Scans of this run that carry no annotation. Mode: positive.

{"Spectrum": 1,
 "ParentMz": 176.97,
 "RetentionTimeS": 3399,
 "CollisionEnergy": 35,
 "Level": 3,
 "peak_list": [[144.889,100]]}

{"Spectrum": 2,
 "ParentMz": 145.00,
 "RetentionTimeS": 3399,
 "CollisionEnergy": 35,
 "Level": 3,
 "peak_list": [[51.203,3],[116.903,100],[137.250,4]]}

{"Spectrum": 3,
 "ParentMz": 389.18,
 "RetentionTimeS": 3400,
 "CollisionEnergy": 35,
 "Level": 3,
 "peak_list": [[181.119,4],[193.200,4],[250.057,2],[339.311,7],[371.335,100]]}

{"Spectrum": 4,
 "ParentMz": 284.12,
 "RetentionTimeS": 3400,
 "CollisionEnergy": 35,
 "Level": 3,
 "peak_list": [[199.066,100]]}

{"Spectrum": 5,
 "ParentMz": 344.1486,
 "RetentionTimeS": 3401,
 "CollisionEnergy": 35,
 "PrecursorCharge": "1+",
 "peak_list": [[144.989,5],[176.991,100]]}

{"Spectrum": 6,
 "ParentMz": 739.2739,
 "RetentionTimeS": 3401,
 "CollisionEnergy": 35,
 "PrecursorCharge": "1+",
 "peak_list": [[414.287,6],[432.321,100]]}

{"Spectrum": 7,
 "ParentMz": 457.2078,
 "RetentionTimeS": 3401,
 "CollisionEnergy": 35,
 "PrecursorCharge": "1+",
 "peak_list": [[213.154,22],[249.230,8],[288.509,37],[344.076,100]]}

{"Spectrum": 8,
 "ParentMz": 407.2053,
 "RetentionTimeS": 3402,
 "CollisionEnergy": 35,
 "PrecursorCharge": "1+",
 "peak_list": [[346.329,2],[364.215,2],[371.246,14],[376.315,2],[389.166,100]]}

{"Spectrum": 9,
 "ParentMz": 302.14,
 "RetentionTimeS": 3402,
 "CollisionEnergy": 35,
 "peak_list": [[111.927,4],[284.150,100]]}

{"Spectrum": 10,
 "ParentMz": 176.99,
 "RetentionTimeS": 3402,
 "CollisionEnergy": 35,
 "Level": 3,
 "peak_list": [[144.928,100]]}

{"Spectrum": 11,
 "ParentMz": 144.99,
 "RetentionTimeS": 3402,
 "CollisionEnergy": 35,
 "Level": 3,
 "peak_list": [[101.169,4],[116.976,100]]}

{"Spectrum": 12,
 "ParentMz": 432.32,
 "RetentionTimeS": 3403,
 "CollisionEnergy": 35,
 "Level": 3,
 "peak_list": [[386.332,6],[387.246,2],[404.422,26],[414.305,100]]}

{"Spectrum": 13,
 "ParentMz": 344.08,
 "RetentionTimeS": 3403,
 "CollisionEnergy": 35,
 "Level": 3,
 "peak_list": [[108.212,3],[144.856,7],[177.061,100]]}

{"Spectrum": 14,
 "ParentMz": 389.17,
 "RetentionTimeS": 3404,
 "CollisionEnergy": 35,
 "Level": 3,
 "peak_list": [[157.053,2],[181.164,12],[339.286,10],[371.263,100]]}

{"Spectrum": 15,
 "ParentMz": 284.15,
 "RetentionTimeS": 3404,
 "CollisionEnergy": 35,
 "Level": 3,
 "peak_list": [[199.006,100],[256.225,2]]}

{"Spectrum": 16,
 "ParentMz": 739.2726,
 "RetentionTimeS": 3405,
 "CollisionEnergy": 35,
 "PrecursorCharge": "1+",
 "peak_list": [[414.399,14],[432.221,100],[720.911,4]]}

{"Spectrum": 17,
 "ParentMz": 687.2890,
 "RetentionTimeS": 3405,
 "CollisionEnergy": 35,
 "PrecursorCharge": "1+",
 "peak_list": [[330.086,2],[344.274,100],[358.934,4],[365.217,12],[483.587,3],[520.876,25],[549.453,9],[571.912,7],[587.538,14],[597.242,4],[604.612,2],[633.477,14],[641.367,22],[643.180,4],[650.639,12],[651.395,8],[660.353,10],[668.513,10],[673.057,11],[677.491,13]]}

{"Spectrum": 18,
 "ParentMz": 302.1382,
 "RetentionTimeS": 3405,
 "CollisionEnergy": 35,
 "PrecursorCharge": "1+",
 "peak_list": [[111.900,4],[284.091,100]]}

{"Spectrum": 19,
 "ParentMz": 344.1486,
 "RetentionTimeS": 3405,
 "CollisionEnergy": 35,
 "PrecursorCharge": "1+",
 "peak_list": [[144.962,6],[146.047,3],[176.981,100],[177.994,67],[326.239,2],[327.119,6]]}

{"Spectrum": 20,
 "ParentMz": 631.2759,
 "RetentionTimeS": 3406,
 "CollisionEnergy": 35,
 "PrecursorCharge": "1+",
 "peak_list": [[569.254,5],[581.421,4],[599.338,100]]}

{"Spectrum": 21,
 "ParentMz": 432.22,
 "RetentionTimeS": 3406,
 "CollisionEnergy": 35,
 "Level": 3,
 "peak_list": [[386.305,6],[387.476,2],[404.233,21],[414.347,100]]}

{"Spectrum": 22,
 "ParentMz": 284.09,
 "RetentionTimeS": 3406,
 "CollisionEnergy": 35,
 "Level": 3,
 "peak_list": [[199.059,100],[256.155,2]]}

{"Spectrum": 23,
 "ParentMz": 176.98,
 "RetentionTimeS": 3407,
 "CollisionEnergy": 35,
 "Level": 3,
 "peak_list": [[144.942,100]]}

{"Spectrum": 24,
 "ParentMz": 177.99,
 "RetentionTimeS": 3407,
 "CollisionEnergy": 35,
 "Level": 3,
 "peak_list": [[144.965,18],[145.997,100]]}

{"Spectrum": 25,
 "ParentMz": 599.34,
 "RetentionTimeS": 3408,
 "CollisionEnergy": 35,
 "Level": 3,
 "peak_list": [[304.227,2],[343.149,10],[402.221,2],[418.336,3],[568.301,30],[569.349,28],[581.333,100]]}

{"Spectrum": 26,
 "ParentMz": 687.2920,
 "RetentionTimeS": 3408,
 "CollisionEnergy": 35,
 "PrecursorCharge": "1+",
 "peak_list": [[253.955,14],[339.354,6],[341.952,10],[343.321,35],[344.254,100],[357.224,6],[411.485,10],[446.519,7],[514.236,6],[521.467,6],[525.752,8],[542.393,7],[548.236,7],[549.062,13],[550.319,27],[578.125,6],[586.562,7],[589.434,8],[597.972,11],[612.117,13],[621.529,20],[627.308,17],[641.488,22],[649.442,39],[656.229,11],[665.758,9],[668.816,32],[671.898,23]]}

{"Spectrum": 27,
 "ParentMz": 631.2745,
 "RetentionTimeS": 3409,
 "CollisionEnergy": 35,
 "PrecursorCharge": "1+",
 "peak_list": [[599.373,100],[613.034,2]]}

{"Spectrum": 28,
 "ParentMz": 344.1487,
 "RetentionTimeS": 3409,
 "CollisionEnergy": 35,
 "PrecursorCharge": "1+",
 "peak_list": [[145.044,8],[146.139,5],[177.017,93],[178.043,100],[309.235,3],[313.177,3],[326.180,3],[327.233,6]]}

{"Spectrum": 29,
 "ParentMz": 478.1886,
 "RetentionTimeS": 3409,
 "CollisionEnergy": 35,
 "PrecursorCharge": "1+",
 "peak_list": [[193.101,22],[284.228,9],[357.069,100],[460.213,5],[461.047,4]]}

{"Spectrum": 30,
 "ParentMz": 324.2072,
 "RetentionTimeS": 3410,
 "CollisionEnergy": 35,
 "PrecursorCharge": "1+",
 "peak_list": [[212.125,3],[268.143,100]]}

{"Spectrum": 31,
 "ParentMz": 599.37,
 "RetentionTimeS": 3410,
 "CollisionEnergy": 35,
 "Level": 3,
 "peak_list": [[343.136,13],[432.556,5],[539.271,8],[563.093,4],[568.388,40],[569.540,31],[581.436,100],[584.543,8]]}

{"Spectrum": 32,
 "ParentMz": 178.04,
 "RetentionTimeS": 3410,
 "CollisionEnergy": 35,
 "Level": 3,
 "peak_list": [[130.360,3],[145.033,31],[145.957,100]]}

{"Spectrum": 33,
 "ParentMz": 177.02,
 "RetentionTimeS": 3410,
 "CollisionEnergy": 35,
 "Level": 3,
 "peak_list": [[145.002,100]]}

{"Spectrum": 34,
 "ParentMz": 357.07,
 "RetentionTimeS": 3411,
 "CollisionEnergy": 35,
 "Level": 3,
 "peak_list": [[193.027,100]]}

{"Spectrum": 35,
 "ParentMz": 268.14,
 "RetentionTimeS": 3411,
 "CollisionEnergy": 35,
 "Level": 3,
 "peak_list": [[212.000,100],[252.041,6]]}

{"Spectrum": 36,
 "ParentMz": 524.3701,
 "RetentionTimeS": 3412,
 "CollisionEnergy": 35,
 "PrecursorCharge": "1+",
 "peak_list": [[184.091,10],[506.438,100]]}

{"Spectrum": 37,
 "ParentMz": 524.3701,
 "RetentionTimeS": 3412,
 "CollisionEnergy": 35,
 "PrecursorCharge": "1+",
 "peak_list": [[184.006,24],[185.139,3],[506.484,100],[507.480,97]]}

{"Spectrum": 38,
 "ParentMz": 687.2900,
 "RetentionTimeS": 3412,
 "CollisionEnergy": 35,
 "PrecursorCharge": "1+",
 "peak_list": [[314.232,18],[330.308,18],[343.974,98],[347.286,8],[371.170,9],[385.229,19],[488.920,16],[501.352,42],[528.387,79],[548.030,40],[549.287,100],[551.382,17],[555.598,17],[571.888,17],[573.461,13],[576.212,13],[619.099,21],[627.928,21],[641.020,23],[651.539,12],[659.325,12],[669.307,68],[670.522,17]]}

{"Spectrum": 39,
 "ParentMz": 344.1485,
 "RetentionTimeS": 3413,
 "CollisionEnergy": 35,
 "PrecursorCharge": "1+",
 "peak_list": [[145.854,7],[176.973,100],[178.030,86],[190.908,3],[208.177,6],[285.211,3],[295.852,3],[310.161,2],[313.388,6],[317.209,2],[327.225,10],[330.181,3]]}

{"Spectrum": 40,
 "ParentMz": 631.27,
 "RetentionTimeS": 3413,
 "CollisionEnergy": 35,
 "peak_list": [[569.423,3],[599.282,100]]}

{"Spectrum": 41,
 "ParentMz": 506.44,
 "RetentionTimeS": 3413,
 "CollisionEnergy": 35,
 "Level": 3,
 "peak_list": [[183.854,2],[447.421,100]]}

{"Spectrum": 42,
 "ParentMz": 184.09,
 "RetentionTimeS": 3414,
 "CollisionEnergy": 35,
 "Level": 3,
 "peak_list": [[60.137,7],[85.908,100],[113.519,3],[124.835,76],[166.268,5]]}

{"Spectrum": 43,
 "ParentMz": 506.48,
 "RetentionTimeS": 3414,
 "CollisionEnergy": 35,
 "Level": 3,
 "peak_list": [[162.919,2],[311.224,5],[447.360,100],[448.359,15]]}

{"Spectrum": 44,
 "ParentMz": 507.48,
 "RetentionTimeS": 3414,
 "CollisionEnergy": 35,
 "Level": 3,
 "peak_list": [[181.023,3],[312.361,4],[448.372,100],[492.458,5]]}

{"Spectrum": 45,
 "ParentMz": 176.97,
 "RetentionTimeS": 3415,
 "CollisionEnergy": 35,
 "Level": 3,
 "peak_list": [[145.002,100]]}

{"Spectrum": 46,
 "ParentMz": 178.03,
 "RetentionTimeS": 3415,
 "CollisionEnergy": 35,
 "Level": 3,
 "peak_list": [[145.858,100]]}

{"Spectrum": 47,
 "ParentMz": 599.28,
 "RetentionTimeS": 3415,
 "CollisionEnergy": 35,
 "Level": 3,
 "peak_list": [[343.268,13],[402.450,4],[418.393,6],[430.447,3],[539.665,2],[568.319,39],[569.441,44],[571.461,5],[581.439,100]]}

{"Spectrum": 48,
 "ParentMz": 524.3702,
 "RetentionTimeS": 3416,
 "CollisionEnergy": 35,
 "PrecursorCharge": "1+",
 "peak_list": [[184.092,14],[506.501,100]]}

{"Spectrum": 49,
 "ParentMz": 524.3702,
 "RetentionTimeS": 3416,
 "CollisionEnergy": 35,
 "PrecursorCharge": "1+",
 "peak_list": [[184.030,17],[185.042,3],[506.445,100],[507.430,81]]}

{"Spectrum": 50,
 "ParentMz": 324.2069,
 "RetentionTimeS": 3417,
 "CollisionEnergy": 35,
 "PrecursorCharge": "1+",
 "peak_list": [[268.215,100]]}

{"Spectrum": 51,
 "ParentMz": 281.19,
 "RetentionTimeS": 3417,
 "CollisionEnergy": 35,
 "peak_list": [[152.149,2],[199.118,3],[201.111,9],[218.149,33],[234.142,100],[235.127,9],[263.245,6]]}

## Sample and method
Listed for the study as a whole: food metagenome, blank sample
Instrument: LTQ-FT (Thermo Fisher Scientific)
Sample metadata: organism: food metagenome; food: Pork sausage Vienna
Study: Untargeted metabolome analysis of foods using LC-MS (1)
